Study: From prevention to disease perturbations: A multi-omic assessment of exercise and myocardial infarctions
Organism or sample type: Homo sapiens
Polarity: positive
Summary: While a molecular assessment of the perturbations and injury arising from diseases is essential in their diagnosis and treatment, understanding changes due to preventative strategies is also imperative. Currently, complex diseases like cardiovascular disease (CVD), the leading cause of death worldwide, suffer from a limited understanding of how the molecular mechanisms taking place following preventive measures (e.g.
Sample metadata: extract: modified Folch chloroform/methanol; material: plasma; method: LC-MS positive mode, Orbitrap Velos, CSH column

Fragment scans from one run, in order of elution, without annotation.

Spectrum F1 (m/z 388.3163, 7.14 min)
- tall [25-100%]: 371.3196 / 347.1645
- medium [5-25%]: 370.2567 / 352.3639 / 343.2336 / 332.1553 / 329.3877 / 269.2345 / 260.1948
- short [0-5%]: 345.1176 / 330.9585 / 268.2296 / 183.1022

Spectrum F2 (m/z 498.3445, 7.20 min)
- tall [25-100%]: 480.3460 / 479.3922 / 185.0547 / 184.0861
- medium [5-25%]: 186.0421
- short [0-5%]: 478.2939

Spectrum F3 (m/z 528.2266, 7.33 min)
- tall [25-100%]: 96.0805
- medium [5-25%]: 528.2273 / 387.2895

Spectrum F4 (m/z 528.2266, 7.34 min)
- tall [25-100%]: 510.2806 / 387.2371
- medium [5-25%]: 509.4954 / 484.2372 / 472.1184 / 466.2169 / 448.2162 / 378.1955 / 241.1406
- short [0-5%]: 511.3272 / 469.2766 / 467.1988 / 433.0654 / 377.1025 / 322.1063

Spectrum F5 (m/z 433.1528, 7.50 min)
- tall [25-100%]: 377.0662 / 335.1778 / 321.0337 / 279.0959
- medium [5-25%]: 271.2042 / 244.9937 / 223.0441 / 215.1637

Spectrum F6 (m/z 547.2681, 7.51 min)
- tall [25-100%]: 184.0732 / 104.1067
- medium [5-25%]: 185.0766
- short [0-5%]: 529.3471 / 124.9996 / 105.1099

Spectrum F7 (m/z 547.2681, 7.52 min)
- tall [25-100%]: 529.3661 / 528.3585 / 184.0514
- medium [5-25%]: 530.3338 / 491.1387

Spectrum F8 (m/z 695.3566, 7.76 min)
- tall [25-100%]: 678.5909 / 637.2444 / 522.4202
- medium [5-25%]: 686.6299 / 679.5300 / 677.5537 / 667.0463 / 660.4796 / 659.4381 / 640.2349 / 639.3861 / 638.4426 / 635.5371 / 593.1677 / 592.3947 / 544.3674 / 325.1758 / 184.0983

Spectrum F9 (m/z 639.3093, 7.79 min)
- tall [25-100%]: 583.2484 / 582.2456 / 527.1862
- medium [5-25%]: 639.3116 / 526.1835 / 395.0915 / 394.0896 / 393.0863
- short [0-5%]: 525.1812 / 338.0273 / 337.0236

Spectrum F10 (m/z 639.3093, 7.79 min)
- tall [25-100%]: 583.2034 / 582.3439
- medium [5-25%]: 581.5749
- short [0-5%]: 526.1981

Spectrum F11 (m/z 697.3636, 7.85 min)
- tall [25-100%]: 688.5096 / 659.3168 / 639.5327 / 637.2866
- medium [5-25%]: 687.8914 / 680.5201 / 679.3533 / 678.5453 / 669.0921 / 667.2998 / 661.3885 / 660.3759 / 638.4067 / 599.2748 / 594.1618 / 479.7907 / 325.2350
- short [0-5%]: 695.7879

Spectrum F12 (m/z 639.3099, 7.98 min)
- tall [25-100%]: 583.2484 / 527.1860
- medium [5-25%]: 639.3140 / 582.2457 / 526.1844 / 395.0911 / 394.0887
- short [0-5%]: 525.1707 / 488.4305 / 393.0871 / 338.0281
